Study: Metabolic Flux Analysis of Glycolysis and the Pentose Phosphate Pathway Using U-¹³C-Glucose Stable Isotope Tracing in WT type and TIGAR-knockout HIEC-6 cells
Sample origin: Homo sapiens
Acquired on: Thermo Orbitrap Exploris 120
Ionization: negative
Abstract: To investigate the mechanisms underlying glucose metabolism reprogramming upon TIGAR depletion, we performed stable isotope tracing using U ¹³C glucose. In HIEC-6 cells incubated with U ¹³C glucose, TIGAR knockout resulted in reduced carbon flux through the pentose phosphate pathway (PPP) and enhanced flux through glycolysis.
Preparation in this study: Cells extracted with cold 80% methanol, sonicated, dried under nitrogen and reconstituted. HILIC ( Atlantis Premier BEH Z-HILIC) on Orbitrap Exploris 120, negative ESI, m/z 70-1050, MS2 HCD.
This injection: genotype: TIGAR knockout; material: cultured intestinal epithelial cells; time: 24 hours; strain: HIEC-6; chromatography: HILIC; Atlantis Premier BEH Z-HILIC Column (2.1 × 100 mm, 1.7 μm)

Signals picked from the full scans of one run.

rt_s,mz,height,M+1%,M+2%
223,238.9939,7.2e5,-,-
223,328.9005,6.6e5,10,50
223,310.9344,3.7e5,-,-
223,980.7418,3.6e5,32,101
223,531.9025,2.5e5,26,-
223,624.8288,2.4e5,-,-
223,748.8487,2.3e5,-,-
223,526.8519,2.0e5,-,-
223,846.8259,2.0e5,-,-
223,490.8570,2.0e5,16,-
223,842.8297,1.1e6,21,56
223,686.8110,1.0e6,15,45
223,882.7648,6.6e5,23,-
223,201.0255,5.6e5,-,-
223,630.9019,4.8e5,-,-
223,203.0866,4.8e5,-,-
223,940.8065,4.6e5,31,74
223,332.9528,4.4e5,-,-
223,201.0710,3.8e5,-,-
223,430.9298,3.2e5,-,-
223,604.8653,2.2e5,-,-
223,552.8945,2.1e5,-,-
223,132.9464,1.0e6,-,-
223,786.7862,5.0e5,21,28
223,528.9068,3.5e5,-,-
223,408.9113,3.4e5,14,29
223,728.8789,3.2e5,22,51
223,454.9175,2.6e5,-,-
223,590.8319,2.6e5,18,-
223,356.9411,2.1e5,-,-
223,632.8997,2.0e5,22,-
224,92.0345,1.4e6,-,-
224,333.9507,7.2e5,9,-
224,588.8340,5.4e5,-,-
224,532.9249,5.0e5,17,-
224,506.8882,2.5e5,-,-
224,158.9958,2.3e5,-,-
224,434.9479,9.8e5,13,24
224,130.0874,5.7e5,-,-
225,336.9710,1.4e6,9,15
225,238.9939,8.8e5,7,-
225,119.0170,2.4e5,-,-
225,215.0335,8.6e5,-,-
225,191.9838,5.0e5,-,-
226,119.0170,4.2e5,7,-
226,118.0510,3.5e5,-,-
226,209.1547,2.6e5,-,-
226,221.0307,7.5e5,7,83
226,158.9391,5.8e5,-,-
226,208.1190,4.8e5,7,-
226,211.0823,7.0e5,9,-
226,83.0251,2.0e5,-,-
227,98.9490,2.9e5,-,-
228,98.9491,3.5e5,-,-
228,116.9286,2.0e6,-,-
229,158.9391,9.8e5,-,-
229,191.9838,5.7e5,-,-
229,154.9474,2.3e5,-,-
229,236.9529,2.4e5,-,-
230,141.0169,2.0e6,-,-
230,168.9893,2.1e5,-,-
232,136.8917,6.4e5,-,-
232,163.8403,2.8e5,-,-
232,194.9058,1.8e6,-,-
232,98.9491,3.5e5,-,-
232,195.9058,2.6e5,-,-
232,173.0567,2.9e5,-,-
232,114.9341,1.9e5,-,-
232,283.0808,2.1e5,-,-
233,295.0501,1.0e6,-,-
233,311.0241,1.0e6,9,40
233,338.0431,6.3e5,9,8
233,160.9355,3.4e5,-,-
233,452.0070,2.9e5,-,-
233,132.0303,2.6e5,-,-
233,247.1040,1.9e5,-,-
233,335.0685,1.6e6,-,-
233,322.0691,9.4e5,-,-
233,170.8332,3.5e5,-,-
233,297.0472,3.5e5,-,-
233,190.9860,2.6e5,-,-
233,168.8363,2.4e5,-,-
233,172.8301,2.2e5,-,-
233,451.0093,2.0e5,-,-
233,485.2028,1.4e6,-,-
233,165.8373,1.4e6,-,-
233,163.8403,1.2e6,-,-
233,167.8344,3.2e5,-,-
233,611.1230,3.0e5,-,-
233,595.1491,3.0e5,-,-
233,132.9002,2.1e5,-,-
234,392.9820,2.6e5,-,-
234,567.0865,2.2e5,-,-
234,366.9660,1.4e6,-,-
234,789.2003,8.7e5,40,-
234,283.2643,3.2e5,-,-
234,1011.3236,3.0e5,-,-
234,774.2043,2.9e5,-,-
234,137.8919,2.1e5,-,-
234,338.0165,1.0e6,30,-
234,606.7105,2.5e5,-,-
235,353.0322,8.8e5,-,-
235,237.3384,5.1e5,-,-
235,236.8770,3.3e5,-,-
235,235.9792,2.8e5,-,-
235,256.0941,2.3e5,-,-
235,79.9565,2.1e6,-,-
235,165.0508,1.2e6,-,-
235,354.0300,1.1e6,-,-
235,335.0222,6.2e5,-,-
235,338.0205,6.1e5,-,-
235,339.0131,5.7e5,-,-
235,173.0568,5.5e5,-,-
235,1027.2985,3.0e5,-,-
235,237.3058,2.8e5,-,-
235,236.8569,2.7e5,-,-
235,93.9726,2.1e5,-,-
235,134.0370,2.0e5,-,-
235,713.2895,1.9e5,-,-
235,79.9573,1.8e6,-,-
235,236.8465,4.4e5,-,-
235,606.7177,3.7e5,-,-
235,516.1460,3.6e5,-,-
235,531.1097,3.2e5,-,-
235,791.1983,3.2e5,-,-
235,240.0844,3.0e5,-,-
235,136.0072,2.8e5,-,-
235,236.8434,5.0e5,-,-
235,370.9593,4.2e5,-,-
235,309.0022,3.9e5,-,-
235,751.2428,2.8e5,-,-
235,120.0316,2.1e5,-,-
236,240.0989,5.1e5,-,-
236,532.1075,6.2e5,-,-
236,209.1547,3.6e5,-,-
236,108.0294,8.6e5,-,-
236,216.8537,7.3e5,-,-
236,355.0277,4.1e5,-,-
236,1011.3239,3.3e5,-,-
236,500.1714,2.6e5,-,-
236,775.2012,2.0e5,-,-
236,128.0353,1.1e6,-,-
236,85.5790,5.4e5,-,-
236,595.1491,3.0e5,-,-
236,218.9583,2.7e5,-,-
236,85.4682,2.5e5,-,-
237,569.0878,1.3e6,-,-
237,773.2267,8.9e5,35,29
237,167.8344,5.2e5,-,-
237,757.2526,3.3e5,-,-
237,611.1229,2.3e5,-,-
237,331.9827,8.6e5,-,-
237,168.9893,3.3e5,-,-
237,283.2642,2.7e5,-,-
237,392.9819,2.6e5,-,-
238,141.0169,1.0e6,-,-
238,201.0255,7.1e5,16,23
238,170.8332,4.7e5,-,-
238,452.0070,2.5e5,-,-
238,579.2076,2.3e5,-,-
238,144.8664,2.1e5,-,-
238,165.8373,1.8e6,-,-
238,319.0946,1.7e6,14,-
238,167.8344,5.9e5,-,-
238,114.9493,4.9e5,-,-
238,172.8302,2.3e5,-,-
238,238.9688,2.2e5,-,-
238,322.0691,1.5e6,8,6
238,295.0501,1.3e6,10,33
238,191.9838,6.6e5,-,-
238,311.0240,6.0e5,-,-
238,338.0430,4.7e5,-,-
238,258.9219,3.2e5,-,-
238,255.0648,1.9e5,-,-
238,135.8948,7.6e5,6,-
238,99.9258,3.2e5,-,-
238,168.8362,3.0e5,-,-
238,260.9189,2.2e5,-,-
238,313.0212,2.1e5,-,-
239,156.9909,2.5e5,-,-
239,130.0510,2.1e5,-,-
239,135.8948,7.7e5,-,-
239,114.9341,2.8e5,-,-
240,141.0170,1.5e6,-,-
240,132.9002,3.9e5,-,-
240,136.8917,2.1e6,-,-
240,191.9838,6.8e5,-,-
240,217.0030,6.3e5,-,-
241,211.9292,3.7e5,-,-
241,92.9280,1.9e5,-,-
241,135.8948,7.6e5,-,-
241,128.0354,6.5e5,-,-
241,187.8848,2.1e5,-,-
241,124.0074,1.4e6,-,-
241,190.9860,2.6e5,-,-
241,176.8953,2.9e5,-,-
242,195.9058,1.2e6,-,-
242,114.9341,5.8e5,-,-
242,304.9790,2.3e5,-,-
242,139.0434,1.9e6,-,-
242,135.0299,1.3e6,-,-
242,117.9287,1.3e6,-,-
242,160.9355,1.2e6,-,-
242,272.8832,9.7e5,-,-
242,159.9392,5.2e5,-,-
242,154.9474,4.7e5,-,-
242,114.9493,4.1e5,-,-
242,77.0155,3.5e5,-,-
242,172.9579,3.2e5,-,-
242,75.0088,2.8e5,-,-
242,181.9661,2.6e5,-,-
242,271.0041,2.1e6,-,-
242,235.0370,9.4e5,-,-
242,119.0171,9.0e5,-,-
242,92.0345,8.2e5,-,-
242,384.0882,7.6e5,-,-
242,208.9850,4.9e5,-,-
242,118.0510,3.0e5,-,-
242,85.0043,2.9e5,-,-
243,317.9767,1.3e6,-,-
243,649.0094,1.2e6,-,-
243,480.9851,1.2e6,-,-
243,731.0122,1.0e6,-,-
243,563.9863,8.3e5,-,-
243,645.9890,6.2e5,-,-
243,562.9877,5.4e5,-,-
243,398.9821,4.8e5,-,-
243,345.0156,4.2e5,-,-
243,316.9789,4.1e5,-,-
243,283.0286,3.8e5,-,-
243,745.0683,1.3e6,-,-
243,79.9573,9.6e5,-,-
243,862.0350,1.8e6,34,-
243,419.0626,1.4e6,-,-
243,173.0535,1.4e6,-,-
243,118.9695,1.1e6,-,-
243,692.9910,7.7e5,-,-
243,255.0567,6.7e5,-,-
243,1026.0401,5.8e5,-,-
243,822.0059,4.4e5,-,-
243,76.2560,4.4e5,-,-
244,528.9846,8.6e5,-,-
244,610.9879,8.5e5,-,-
244,540.0777,5.1e5,-,-
244,158.2600,4.3e5,-,-
244,130.0622,3.9e5,-,-
244,337.0597,1.7e6,-,-
244,665.0719,1.5e6,-,-
244,701.0227,1.4e6,-,-
244,472.0369,1.2e6,-,-
244,291.0074,1.1e6,-,-
244,446.9817,1.1e6,-,-
244,373.0105,1.0e6,-,-
244,619.0194,9.7e5,-,-
244,91.0504,1.7e6,-,-
244,747.0748,1.6e6,30,-
244,772.9968,1.4e6,-,-
244,990.0734,1.3e6,-,-
244,944.0371,1.3e6,-,-
244,282.9757,1.1e6,-,-
244,854.9997,8.4e5,-,-
244,510.0112,7.6e5,-,-
244,727.9922,5.7e5,-,-
244,937.0029,5.1e5,-,-
244,1002.5499,2.0e6,-,-
244,583.0686,1.8e6,-,-
244,973.0279,1.6e6,-,-
245,97.6722,1.8e6,-,-
245,79.5606,1.6e6,-,-
245,718.0463,1.6e6,-,-
245,961.5483,1.4e6,-,-
245,920.0459,1.2e6,-,-
245,800.0494,1.2e6,-,-
245,106.7838,1.1e6,-,-
245,76.2560,7.0e5,-,-
245,96.7571,6.3e5,-,-
245,973.5282,5.3e5,-,-
245,178.7610,5.1e5,-,-
245,501.0656,1.5e6,-,-
245,455.0136,1.0e6,-,-
245,537.0167,1.0e6,-,-
245,70.4491,1.9e6,-,-
245,882.0525,8.8e5,-,-
245,137.7590,5.9e5,-,-
245,117.2580,5.1e5,-,-
245,198.9755,1.2e6,-,-
246,636.0433,1.4e6,-,-
246,127.0013,9.4e5,-,-
246,390.0337,8.0e5,-,-
246,88.6722,8.5e5,-,-
247,567.0063,9.7e5,-,-
247,932.0266,1.1e6,-,-
247,939.0851,8.3e5,-,-
247,857.0822,8.2e5,-,-
247,482.9862,8.1e5,-,-
247,427.0190,7.2e5,-,-
247,398.9960,5.3e5,-,-
247,158.2600,4.3e5,-,-
247,79.5607,1.6e6,-,-
247,920.5464,1.3e6,-,-
247,1020.0839,1.3e6,-,-
247,1003.0518,1.1e6,-,-
247,480.0005,8.0e5,-,-
247,505.1005,7.7e5,-,-
248,775.0785,2.1e6,-,-
248,70.4491,1.6e6,-,-
248,891.0253,1.3e6,-,-
248,606.7191,7.6e5,-,-
248,234.9896,6.5e5,-,-
248,305.0114,1.9e6,-,-
248,634.0564,5.8e5,-,-
248,587.1030,5.7e5,-,-
248,88.6722,7.7e5,-,-
248,1014.5307,9.8e5,-,-
248,387.0038,6.8e5,-,-
249,740.0030,8.1e5,-,-
249,633.0694,9.0e5,-,-
249,143.0235,4.4e5,-,-
249,469.0115,7.7e5,-,-
249,813.0150,6.3e5,-,-
250,551.0596,1.2e6,-,-
250,822.0059,9.6e5,-,-
250,97.7837,4.4e5,-,-
250,1043.5514,1.0e6,-,-
250,1014.0293,1.6e6,-,-
250,610.9879,5.8e5,-,-
250,879.0732,5.4e5,-,-
251,82.0035,3.7e5,-,-
251,225.0242,1.8e6,-,-
251,387.0102,1.4e6,-,-
251,410.9872,1.2e6,-,-
251,223.0128,8.2e5,-,-
251,895.0177,6.2e5,-,-
252,305.0349,1.6e6,-,-
252,305.0127,1.1e6,-,-
252,427.0186,8.0e5,-,-
252,1003.0509,1.0e6,-,-
252,1026.0097,7.2e5,-,-
252,944.5084,5.9e5,-,-
252,141.0138,2.1e6,-,-
252,574.9934,1.7e6,-,-
252,591.0246,8.5e5,-,-
252,283.0285,6.5e5,-,-
252,305.0072,6.1e5,-,-
252,269.6511,2.9e5,-,-
252,509.0216,1.0e6,-,-
252,986.0117,1.0e6,-,-
252,141.0241,5.8e5,-,-
252,263.0125,4.3e5,-,-
252,606.7174,4.2e5,-,-
253,141.0204,1.9e6,-,-
253,644.9910,5.3e5,-,-
253,390.0338,3.7e5,-,-
253,223.0274,7.2e5,-,-
253,319.0946,3.7e5,-,-
254,492.9903,9.7e5,-,-
254,469.0508,6.2e5,-,-
254,551.0599,5.3e5,-,-
254,682.0337,2.0e6,24,-
254,518.0277,1.9e6,-,-
254,764.0371,1.6e6,17,-
254,354.0216,1.5e6,-,-
254,305.0347,9.5e5,-,-
254,482.9867,8.4e5,-,-
254,249.0527,3.8e5,-,-
254,600.0309,1.9e6,27,-
254,141.0206,1.9e6,-,-
254,436.0247,1.8e6,-,-
254,141.0092,2.9e5,-,-
254,808.9972,2.2e5,-,-
254,933.0286,2.0e5,-,-
254,272.0186,7.8e5,-,-
254,846.0399,7.6e5,-,-
254,141.0239,3.7e5,-,-
254,365.0315,3.4e5,-,-
254,862.5050,2.4e5,-,-
255,345.0155,9.5e5,-,-
255,821.5038,3.0e5,-,-
255,480.9850,1.5e6,-,-
255,563.9859,1.0e6,18,-
255,645.9888,7.5e5,-,-
255,398.9820,7.0e5,-,-
255,985.5101,5.6e5,-,-
255,928.0426,4.2e5,-,-
255,400.9768,2.9e5,-,-
255,650.0126,2.5e5,-,-
255,528.9849,2.4e5,-,-
255,399.9796,1.7e6,-,-
255,317.9767,1.6e6,-,-
255,316.9788,7.4e5,-,-
255,485.0032,5.3e5,-,-
255,447.0349,4.6e5,-,-
255,328.9844,4.0e5,-,-
255,780.0014,3.6e5,-,-
255,772.9971,3.3e5,-,-
255,1002.0048,2.2e5,-,-
255,727.9919,5.8e5,-,-
255,493.9939,2.1e5,-,-
256,562.9880,6.6e5,-,-
256,692.9911,2.3e5,-,-
